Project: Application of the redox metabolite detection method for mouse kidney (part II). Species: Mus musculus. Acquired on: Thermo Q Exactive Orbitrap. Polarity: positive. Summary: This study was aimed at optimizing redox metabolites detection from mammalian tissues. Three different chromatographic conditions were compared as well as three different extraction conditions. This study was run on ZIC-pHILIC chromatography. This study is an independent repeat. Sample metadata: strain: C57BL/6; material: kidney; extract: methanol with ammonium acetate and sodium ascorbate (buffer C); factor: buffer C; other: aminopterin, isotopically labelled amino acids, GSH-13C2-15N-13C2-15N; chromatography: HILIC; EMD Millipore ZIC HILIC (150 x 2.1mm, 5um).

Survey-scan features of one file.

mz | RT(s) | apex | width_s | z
350.102 | 502 | 2.4e5 | 13 | -
332.075 | 502 | 2.2e5 | 15 | -
269.080 | 502 | 1.6e5 | 36 | -
165.076 | 502 | 1.2e5 | 15 | -
312.105 | 502 | 1.2e5 | 6 | -
140.995 | 502 | 1.0e5 | 7 | -
311.123 | 502 | 9.8e4 | 7 | -
243.145 | 504 | 8.4e5 | 16 | 1
176.092 | 504 | 6.7e5 | 16 | -
270.119 | 504 | 2.1e5 | 22 | -
190.119 | 504 | 1.4e5 | 18 | -
331.057 | 504 | 1.0e5 | 12 | -
171.100 | 504 | 9.7e4 | 18 | -
290.134 | 505 | 8.5e5 | 15 | 1
221.042 | 505 | 2.6e5 | 19 | -
192.087 | 505 | 2.4e5 | 18 | -
200.092 | 505 | 8.1e4 | 12 | -
406.132 | 507 | 1.2e6 | 22 | 1
322.106 | 507 | 7.0e5 | 16 | 1
233.063 | 507 | 4.1e5 | 24 | -
313.151 | 507 | 3.6e5 | 15 | -
400.133 | 507 | 2.9e5 | 16 | -
312.116 | 507 | 2.4e5 | 16 | -
422.106 | 507 | 1.9e5 | 21 | -
314.084 | 507 | 1.5e5 | 13 | -
390.243 | 507 | 1.4e5 | 16 | -
265.127 | 507 | 1.3e5 | 12 | -
193.054 | 507 | 1.2e5 | 34 | -
205.058 | 507 | 1.1e5 | 28 | -
231.058 | 507 | 8.5e4 | 13 | -
384.150 | 508 | 3.2e5 | 22 | -
378.151 | 508 | 3.2e5 | 15 | -
218.102 | 508 | 1.7e5 | 15 | -
393.117 | 508 | 1.3e5 | 15 | -
129.139 | 508 | 1.2e5 | 27 | -
411.222 | 508 | 1.1e5 | 12 | -
128.953 | 508 | 8.5e4 | 12 | -
313.136 | 508 | 7.9e4 | 9 | -
221.111 | 510 | 1.2e6 | 6 | -
148.060 | 510 | 1.1e6 | 21 | -
190.107 | 510 | 1.1e6 | 151 | -
231.097 | 510 | 1.0e6 | 6 | -
239.139 | 510 | 9.4e5 | 50 | -
202.180 | 510 | 9.3e5 | 62 | -
148.097 | 510 | 8.4e5 | 6 | -
144.982 | 510 | 8.4e5 | 38 | -
146.081 | 510 | 7.9e5 | 18 | -
150.058 | 510 | 7.7e5 | 7 | -
132.102 | 510 | 7.6e5 | 6 | -
145.049 | 510 | 6.7e5 | 6 | -
130.086 | 510 | 6.7e5 | 6 | -
189.123 | 510 | 6.5e5 | 7 | -
241.031 | 510 | 5.2e5 | 7 | -
194.085 | 510 | 4.9e5 | 25 | -
219.134 | 510 | 4.7e5 | 12 | -
161.092 | 510 | 4.7e5 | 13 | -
219.097 | 510 | 4.6e5 | 19 | -
292.103 | 510 | 4.4e5 | 6 | -
261.181 | 510 | 4.0e5 | 21 | -
394.164 | 510 | 4.0e5 | 7 | -
229.129 | 510 | 3.5e5 | 16 | -
214.091 | 510 | 3.3e5 | 40 | -
295.059 | 510 | 3.2e5 | 28 | -
191.066 | 510 | 3.2e5 | 38 | -
222.097 | 510 | 2.7e5 | 13 | -
234.108 | 510 | 2.6e5 | 28 | -
274.092 | 510 | 2.6e5 | 18 | -
147.076 | 510 | 2.6e5 | 4 | -
177.087 | 510 | 2.4e5 | 9 | -
230.113 | 510 | 2.3e5 | 15 | -
246.097 | 510 | 2.2e5 | 10 | -
241.154 | 510 | 2.1e5 | 6 | -
117.066 | 510 | 2.0e5 | 15 | -
260.160 | 510 | 1.9e5 | 19 | -
72.081 | 510 | 1.8e5 | 30 | -
139.050 | 510 | 1.7e5 | 31 | -
89.107 | 510 | 1.6e5 | 27 | -
261.108 | 510 | 1.6e5 | 10 | -
203.066 | 510 | 1.6e5 | 12 | -
241.141 | 510 | 1.6e5 | 9 | -
216.087 | 510 | 1.5e5 | 24 | -
288.155 | 510 | 1.5e5 | 19 | -
173.056 | 510 | 1.4e5 | 34 | -
199.169 | 510 | 1.4e5 | 37 | -
298.097 | 510 | 1.4e5 | 18 | -
301.150 | 510 | 1.4e5 | 16 | -
263.160 | 510 | 1.3e5 | 25 | -
288.191 | 510 | 1.2e5 | 18 | -
188.103 | 510 | 1.2e5 | 12 | -
215.139 | 510 | 1.2e5 | 28 | -
273.144 | 510 | 1.2e5 | 9 | -
123.989 | 510 | 1.1e5 | 16 | -
186.160 | 510 | 1.1e5 | 33 | -
196.073 | 510 | 1.0e5 | 22 | -
348.176 | 510 | 1.0e5 | 24 | -
389.239 | 511 | 8.5e5 | 18 | -
263.111 | 511 | 6.8e5 | 13 | 1
244.129 | 511 | 6.4e5 | 16 | -
242.126 | 511 | 4.6e5 | 16 | -
308.122 | 511 | 2.8e5 | 18 | -
275.135 | 511 | 2.5e5 | 24 | -
362.211 | 511 | 1.5e5 | 19 | -
114.055 | 511 | 1.5e5 | 28 | -
255.008 | 511 | 1.4e5 | 25 | -
353.121 | 511 | 1.4e5 | 38 | -
452.218 | 511 | 9.6e4 | 12 | -
226.128 | 511 | 8.7e4 | 22 | -
378.212 | 511 | 8.3e4 | 7 | -
285.093 | 511 | 8.1e4 | 7 | -
317.041 | 513 | 1.1e5 | 25 | -
165.063 | 513 | 1.0e5 | 15 | -
230.006 | 514 | 2.7e5 | 30 | -
283.128 | 514 | 9.4e4 | 12 | -
234.077 | 516 | 8.5e5 | 19 | 1
361.208 | 516 | 7.9e5 | 15 | -
454.192 | 516 | 4.5e5 | 15 | 1
178.071 | 516 | 3.5e5 | 19 | -
320.170 | 516 | 3.4e5 | 15 | -
239.114 | 516 | 2.7e5 | 15 | -
141.999 | 516 | 2.7e5 | 21 | -
658.349 | 516 | 2.5e5 | 9 | -
243.074 | 516 | 2.3e5 | 15 | -
289.175 | 516 | 2.1e5 | 15 | -
696.142 | 516 | 2.1e5 | 19 | -
248.016 | 516 | 1.9e5 | 21 | -
297.142 | 516 | 1.7e5 | 16 | -
345.188 | 516 | 1.2e5 | 12 | -
383.191 | 516 | 1.1e5 | 13 | -
352.117 | 516 | 1.1e5 | 19 | -
258.118 | 516 | 1.0e5 | 12 | -
250.086 | 516 | 1.0e5 | 15 | -
217.068 | 517 | 1.2e6 | 13 | 1
227.100 | 517 | 8.9e5 | 13 | -
302.071 | 517 | 4.5e5 | 22 | -
349.117 | 517 | 3.6e5 | 18 | -
148.043 | 517 | 3.2e5 | 16 | -
538.175 | 517 | 2.6e5 | 18 | -
250.051 | 517 | 2.3e5 | 43 | -
128.071 | 517 | 1.8e5 | 18 | -
301.074 | 517 | 1.5e5 | 19 | -
384.212 | 517 | 1.5e5 | 10 | -
279.047 | 517 | 1.4e5 | 15 | -
249.144 | 517 | 1.4e5 | 15 | -
229.058 | 517 | 1.2e5 | 7 | -
141.102 | 517 | 1.0e5 | 6 | -
275.160 | 519 | 8.1e5 | 16 | 1
219.026 | 519 | 7.5e5 | 15 | -
247.140 | 519 | 5.9e5 | 16 | -
731.388 | 519 | 5.5e5 | 18 | -
213.084 | 519 | 4.9e5 | 13 | -
177.069 | 519 | 3.7e5 | 16 | -
332.095 | 519 | 3.6e5 | 15 | -
397.132 | 519 | 3.2e5 | 9 | -
156.069 | 519 | 3.0e5 | 9 | -
356.279 | 519 | 2.1e5 | 40 | -
463.145 | 519 | 1.9e5 | 9 | -
823.187 | 519 | 1.9e5 | 12 | -
342.166 | 519 | 1.5e5 | 22 | -
296.160 | 519 | 1.3e5 | 10 | -
387.089 | 519 | 1.0e5 | 10 | -
394.096 | 519 | 8.6e4 | 15 | -
310.113 | 520 | 7.0e5 | 16 | -
254.062 | 520 | 4.3e5 | 15 | -
390.105 | 520 | 3.4e5 | 12 | -
174.076 | 520 | 2.8e5 | 13 | -
193.082 | 520 | 2.5e5 | 12 | -
495.075 | 520 | 1.8e5 | 13 | -
379.121 | 520 | 1.4e5 | 9 | -
290.171 | 520 | 1.4e5 | 12 | -
319.150 | 520 | 1.3e5 | 9 | -
320.160 | 520 | 1.1e5 | 6 | -
146.165 | 522 | 1.2e6 | 43 | -
391.101 | 522 | 1.1e6 | 13 | 1
307.026 | 522 | 1.1e6 | 16 | -
822.436 | 522 | 9.7e5 | 15 | -
74.060 | 522 | 8.6e5 | 13 | -
178.059 | 522 | 8.4e5 | 12 | -
303.155 | 522 | 7.2e5 | 13 | -
125.076 | 522 | 7.1e5 | 13 | -
272.124 | 522 | 5.5e5 | 15 | -
252.144 | 522 | 4.6e5 | 13 | -
338.182 | 522 | 4.2e5 | 13 | -
327.166 | 522 | 4.2e5 | 13 | -
256.094 | 522 | 3.3e5 | 16 | -
306.030 | 522 | 3.2e5 | 15 | -
246.181 | 522 | 3.1e5 | 12 | -
407.076 | 522 | 2.9e5 | 12 | -
219.047 | 522 | 2.5e5 | 12 | -
233.149 | 522 | 2.5e5 | 19 | -
323.000 | 522 | 2.4e5 | 15 | -
123.040 | 522 | 1.9e5 | 36 | -
385.003 | 522 | 1.7e5 | 12 | -
300.166 | 522 | 1.5e5 | 9 | -
482.087 | 522 | 1.4e5 | 10 | -
494.079 | 522 | 1.4e5 | 10 | -
403.232 | 522 | 1.2e5 | 36 | -
180.086 | 523 | 1.0e6 | 28 | -
320.145 | 523 | 9.1e5 | 13 | 1
157.074 | 523 | 8.7e5 | 10 | -
332.164 | 523 | 8.6e5 | 12 | 1
939.781 | 523 | 6.9e5 | 6 | -
116.071 | 523 | 4.3e5 | 6 | -
342.127 | 523 | 2.7e5 | 10 | -
658.449 | 523 | 2.3e5 | 7 | -
221.085 | 523 | 2.2e5 | 9 | -
276.119 | 523 | 1.9e5 | 18 | -
82.052 | 523 | 1.9e5 | 9 | -
267.134 | 523 | 1.8e5 | 7 | -
358.126 | 523 | 1.7e5 | 7 | -
143.019 | 523 | 1.7e5 | 10 | -
284.079 | 523 | 1.5e5 | 6 | -
421.335 | 523 | 1.5e5 | 38 | -
225.123 | 523 | 1.3e5 | 10 | -
110.290 | 523 | 8.5e4 | 6 | -
213.098 | 525 | 7.4e5 | 15 | -
114.091 | 525 | 6.9e5 | 211 | -
888.982 | 525 | 3.2e5 | 7 | -
277.139 | 525 | 3.0e5 | 10 | -
688.114 | 525 | 2.9e5 | 9 | -
336.036 | 525 | 2.7e5 | 6 | -
212.112 | 525 | 2.3e5 | 13 | -
158.996 | 525 | 2.0e5 | 12 | -
389.104 | 525 | 1.9e5 | 7 | -
184.181 | 525 | 1.1e5 | 15 | -
311.108 | 525 | 1.1e5 | 12 | -
388.173 | 526 | 1.2e6 | 13 | -
318.025 | 526 | 9.9e5 | 7 | -
252.078 | 526 | 8.2e5 | 9 | -
572.233 | 526 | 7.3e5 | 7 | -
276.191 | 526 | 6.6e5 | 9 | -
731.500 | 526 | 5.2e5 | 15 | -
354.202 | 526 | 3.9e5 | 12 | -
333.569 | 526 | 3.5e5 | 7 | -
242.113 | 526 | 3.4e5 | 9 | -
701.864 | 526 | 2.7e5 | 12 | -
335.094 | 526 | 2.6e5 | 9 | -
268.051 | 526 | 2.5e5 | 7 | -
164.085 | 526 | 2.4e5 | 7 | -
219.195 | 526 | 2.3e5 | 44 | -
106.086 | 526 | 1.9e5 | 10 | -
161.096 | 528 | 6.4e5 | 63 | -
97.991 | 528 | 3.6e5 | 13 | -
132.037 | 529 | 9.4e5 | 23 | -
888.817 | 529 | 4.4e5 | 13 | -
543.243 | 529 | 2.7e5 | 4 | -
731.053 | 530 | 7.3e5 | 7 | -
367.066 | 530 | 6.3e5 | 9 | -
113.107 | 530 | 4.0e5 | 13 | -
72.056 | 530 | 3.9e5 | 13 | -
344.146 | 532 | 1.3e6 | 13 | -
361.087 | 532 | 1.3e6 | 15 | -
188.001 | 532 | 4.8e5 | 15 | -
445.162 | 533 | 1.0e6 | 16 | -
403.084 | 533 | 8.2e5 | 10 | -
296.043 | 533 | 7.9e5 | 13 | -
87.079 | 533 | 4.4e5 | 7 | -
98.983 | 535 | 1.2e6 | 10 | -
523.199 | 535 | 7.9e5 | 6 | -
281.095 | 536 | 1.3e6 | 23 | -
384.565 | 536 | 1.1e6 | 10 | -
822.309 | 536 | 8.6e5 | 35 | -
132.118 | 538 | 1.1e6 | 12 | -
350.181 | 538 | 1.0e6 | 13 | -
115.050 | 538 | 8.7e5 | 20 | -
139.123 | 538 | 5.5e5 | 25 | -
132.035 | 539 | 1.1e6 | 23 | -
479.140 | 539 | 9.7e5 | 13 | -
186.106 | 542 | 1.3e6 | 23 | -
633.153 | 542 | 1.0e6 | 12 | -
257.545 | 542 | 7.6e5 | 16 | -
166.062 | 543 | 7.9e5 | 19 | -
133.083 | 543 | 7.1e5 | 12 | -
258.679 | 543 | 6.5e5 | 19 | -
231.094 | 543 | 4.9e5 | 14 | -
370.052 | 545 | 1.2e6 | 17 | -
126.017 | 545 | 1.1e6 | 4 | -
95.013 | 545 | 5.4e5 | 13 | -
443.131 | 546 | 1.3e6 | 19 | -
97.028 | 546 | 1.2e6 | 13 | -
304.150 | 546 | 1.1e6 | 32 | -
503.061 | 546 | 1.0e6 | 10 | -
731.164 | 546 | 9.8e5 | 10 | -
473.085 | 546 | 9.1e5 | 12 | -
119.085 | 546 | 6.3e5 | 474 | -
848.128 | 548 | 8.4e5 | 12 | -
87.016 | 548 | 4.3e5 | 7 | -
420.332 | 549 | 5.7e5 | 307 | -
378.047 | 549 | 4.8e5 | 10 | -
398.033 | 551 | 1.2e6 | 14 | -
127.020 | 551 | 1.1e6 | 22 | -
426.047 | 551 | 9.7e5 | 9 | -
485.071 | 551 | 9.7e5 | 10 | -
361.057 | 551 | 8.3e5 | 10 | -
75.100 | 551 | 5.2e5 | 122 | -
111.092 | 551 | 4.6e5 | 31 | -
217.130 | 551 | 4.3e5 | 13 | -
773.077 | 552 | 8.2e5 | 13 | -
751.094 | 552 | 7.3e5 | 7 | -
112.023 | 552 | 5.2e5 | 10 | -
523.047 | 554 | 5.5e5 | 13 | -
210.061 | 554 | 4.8e5 | 29 | -
543.071 | 554 | 4.5e5 | 15 | -
130.054 | 555 | 6.6e5 | 13 | -
888.815 | 555 | 6.3e5 | 15 | -
469.070 | 555 | 5.4e5 | 13 | -
92.016 | 555 | 3.1e5 | 13 | -
298.039 | 555 | 3.0e5 | 12 | -
235.042 | 556 | 1.3e6 | 12 | -
395.069 | 556 | 8.2e5 | 12 | 2
428.036 | 556 | 7.0e5 | 15 | -
658.348 | 556 | 2.6e5 | 7 | -
73.901 | 558 | 5.6e5 | 12 | -
888.983 | 558 | 4.9e5 | 6 | -
307.150 | 558 | 4.3e5 | 10 | -
131.047 | 558 | 4.1e5 | 13 | -
336.119 | 558 | 3.9e5 | 15 | -
210.089 | 558 | 3.2e5 | 13 | -
143.118 | 558 | 2.9e5 | 10 | -
531.074 | 558 | 2.3e5 | 7 | -
189.087 | 558 | 1.7e5 | 13 | -
101.071 | 559 | 1.1e6 | 15 | -
126.017 | 559 | 7.9e5 | 12 | -
822.558 | 559 | 6.0e5 | 9 | -
731.164 | 559 | 3.4e5 | 19 | -
319.150 | 559 | 2.8e5 | 10 | -
147.088 | 559 | 2.6e5 | 7 | -
122.027 | 559 | 2.0e5 | 20 | -
686.099 | 561 | 7.6e5 | 15 | 1
478.108 | 561 | 4.8e5 | 12 | -
177.123 | 561 | 3.5e5 | 10 | -
320.053 | 561 | 3.3e5 | 12 | -
800.120 | 561 | 2.9e5 | 4 | -
290.080 | 561 | 2.2e5 | 15 | -
130.090 | 561 | 1.9e5 | 7 | -
697.146 | 561 | 1.9e5 | 10 | -
200.164 | 561 | 1.3e5 | 13 | -
190.071 | 562 | 1.2e6 | 15 | -
277.139 | 562 | 9.1e5 | 13 | 1
225.123 | 562 | 7.7e5 | 15 | -
811.113 | 562 | 3.4e5 | 12 | -
147.125 | 562 | 2.7e5 | 9 | -
298.956 | 562 | 2.7e5 | 19 | -
172.060 | 562 | 2.4e5 | 12 | -
244.165 | 562 | 2.3e5 | 9 | -
258.223 | 562 | 2.1e5 | 13 | -
116.034 | 562 | 2.1e5 | 10 | -
313.114 | 562 | 2.0e5 | 12 | -
169.986 | 562 | 1.4e5 | 12 | -
342.141 | 564 | 1.1e6 | 13 | 1
209.077 | 564 | 7.9e5 | 26 | -
173.092 | 564 | 7.0e5 | 13 | -
169.058 | 564 | 5.3e5 | 20 | -
276.155 | 564 | 4.1e5 | 16 | -
301.114 | 564 | 3.1e5 | 13 | -
460.194 | 564 | 2.6e5 | 9 | -
384.549 | 564 | 2.6e5 | 7 | -
268.085 | 564 | 1.9e5 | 15 | -
111.008 | 564 | 1.7e5 | 9 | -
399.250 | 564 | 1.1e5 | 18 | -
134.081 | 564 | 9.9e4 | 7 | -
230.113 | 565 | 9.9e5 | 16 | -
186.087 | 565 | 9.3e5 | 16 | -
267.097 | 565 | 3.7e5 | 16 | -
146.045 | 565 | 2.9e5 | 28 | -
242.113 | 565 | 2.5e5 | 12 | -
127.087 | 565 | 2.1e5 | 9 | -
156.029 | 565 | 1.6e5 | 13 | -
291.155 | 567 | 5.5e5 | 22 | -
163.071 | 567 | 2.4e5 | 15 | -
270.064 | 567 | 2.3e5 | 29 | -
370.091 | 567 | 2.0e5 | 13 | -
389.203 | 567 | 1.2e5 | 6 | -
356.181 | 567 | 1.1e5 | 10 | -
335.054 | 568 | 1.3e6 | 18 | 1
353.065 | 568 | 1.3e6 | 16 | -
237.108 | 568 | 7.9e5 | 13 | -
308.107 | 568 | 6.2e5 | 13 | -
130.159 | 568 | 4.9e5 | 42 | -
221.113 | 568 | 3.9e5 | 15 | -
290.087 | 568 | 3.8e5 | 12 | -
272.171 | 568 | 3.4e5 | 16 | -
130.087 | 568 | 2.6e5 | 26 | -
371.076 | 568 | 2.1e5 | 12 | -
272.124 | 568 | 1.7e5 | 16 | -
284.196 | 568 | 1.6e5 | 22 | -
277.199 | 568 | 1.6e5 | 23 | -
398.122 | 568 | 1.5e5 | 12 | -
477.069 | 568 | 1.4e5 | 9 | -
544.456 | 568 | 1.3e5 | 16 | -
225.071 | 568 | 1.1e5 | 12 | -
326.108 | 570 | 1.0e6 | 15 | -
356.156 | 570 | 7.5e5 | 12 | 1
337.143 | 570 | 3.5e5 | 16 | -
375.047 | 570 | 2.8e5 | 10 | -
281.097 | 570 | 2.7e5 | 18 | -
279.159 | 570 | 2.4e5 | 34 | -
473.120 | 570 | 2.2e5 | 10 | -
348.089 | 570 | 2.1e5 | 9 | -
214.032 | 570 | 2.0e5 | 10 | -
147.113 | 570 | 1.9e5 | 10 | -
